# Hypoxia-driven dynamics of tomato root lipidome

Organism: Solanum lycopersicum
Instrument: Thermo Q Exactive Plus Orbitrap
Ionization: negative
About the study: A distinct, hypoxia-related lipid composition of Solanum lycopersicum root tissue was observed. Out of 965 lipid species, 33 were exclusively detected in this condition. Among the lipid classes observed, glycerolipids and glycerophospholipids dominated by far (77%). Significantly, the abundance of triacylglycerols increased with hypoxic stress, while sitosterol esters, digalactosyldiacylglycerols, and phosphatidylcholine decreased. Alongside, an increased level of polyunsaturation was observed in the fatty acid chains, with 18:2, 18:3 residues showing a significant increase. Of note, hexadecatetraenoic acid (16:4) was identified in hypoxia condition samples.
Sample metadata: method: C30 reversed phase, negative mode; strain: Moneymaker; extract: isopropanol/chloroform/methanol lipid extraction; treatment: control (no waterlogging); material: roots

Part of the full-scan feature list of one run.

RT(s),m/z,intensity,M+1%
52,449.1458,3.3e5,-
52,338.8671,3.3e5,-
52,281.9515,3.2e5,-
52,301.0716,2.8e5,-
52,320.8070,2.7e5,-
52,127.0365,2.6e5,-
52,231.9741,2.2e5,-
52,139.0115,2.0e5,-
52,366.0929,2.0e5,-
52,387.1147,1.9e5,-
54,343.1765,8.7e5,-
54,261.1345,8.5e5,-
54,226.8160,7.8e5,-
54,298.8876,7.5e5,-
54,286.7723,7.3e5,-
54,278.8299,7.3e5,-
54,236.8451,7.2e5,-
54,304.8329,6.5e5,-
54,314.8617,6.5e5,-
54,275.1504,6.3e5,-
54,348.1011,6.3e5,-
54,224.8190,6.3e5,-
54,134.0460,6.2e5,-
54,186.9175,6.2e5,-
54,124.0061,6.0e5,-
54,240.1008,5.9e5,-
54,157.0497,5.8e5,-
54,206.9940,5.4e5,-
54,483.1084,5.0e5,-
54,361.0700,4.9e5,-
54,221.0388,4.3e5,-
54,168.9335,4.3e5,-
54,390.8809,4.1e5,-
54,324.8905,3.7e5,-
54,121.9427,3.5e5,-
54,124.9901,3.4e5,-
54,385.1143,3.3e5,-
54,207.0118,3.3e5,-
54,311.1270,3.2e5,-
54,439.1172,3.2e5,-
54,333.1103,3.1e5,-
54,382.8492,3.0e5,-
54,355.1033,3.0e5,-
54,555.1641,3.0e5,-
54,384.9358,2.9e5,-
54,140.0053,2.9e5,-
54,397.1275,2.8e5,-
54,254.0803,2.7e5,-
54,379.1522,2.7e5,-
54,419.1851,2.7e5,-
54,112.9790,2.7e5,-
54,369.1325,2.3e5,-
54,242.0978,2.2e5,-
54,145.0132,2.2e5,-
54,459.1642,2.2e5,-
54,344.8206,2.2e5,-
54,172.0243,2.0e5,-
56,337.1425,6.7e5,-
56,225.0337,6.1e5,-
56,226.9961,5.0e5,-
56,225.0614,4.8e5,-
56,305.1160,4.5e5,-
56,327.1221,4.5e5,-
56,339.1579,4.1e5,-
56,137.0344,4.0e5,-
56,219.9838,3.8e5,-
56,328.8386,3.1e5,-
56,260.8511,3.0e5,-
56,242.0247,2.7e5,-
56,330.8357,2.6e5,-
56,250.1296,2.5e5,-
56,339.1396,2.3e5,-
57,215.0921,9.0e5,-
57,363.1580,5.0e5,-
57,349.1600,4.7e5,-
57,343.0676,3.5e5,-
57,280.9086,3.3e5,-
57,112.9815,2.9e5,-
57,255.0906,2.8e5,-
57,204.1236,2.8e5,-
57,167.0341,2.8e5,-
59,130.9565,8.5e5,-
59,181.0499,8.2e5,-
59,247.0548,7.3e5,-
59,138.8678,6.9e5,-
59,181.0710,6.8e5,-
59,149.0234,6.6e5,-
59,319.1319,6.5e5,-
59,321.1466,6.4e5,-
59,285.1346,6.3e5,-
59,312.1244,6.1e5,-
59,235.0548,5.6e5,-
59,203.0920,5.4e5,-
59,443.1416,5.2e5,-
59,289.1297,5.0e5,-
59,183.0040,4.7e5,-
59,327.1456,3.6e5,-
59,243.0874,3.4e5,-
60,113.0231,8.6e5,-
60,117.0544,8.3e5,-
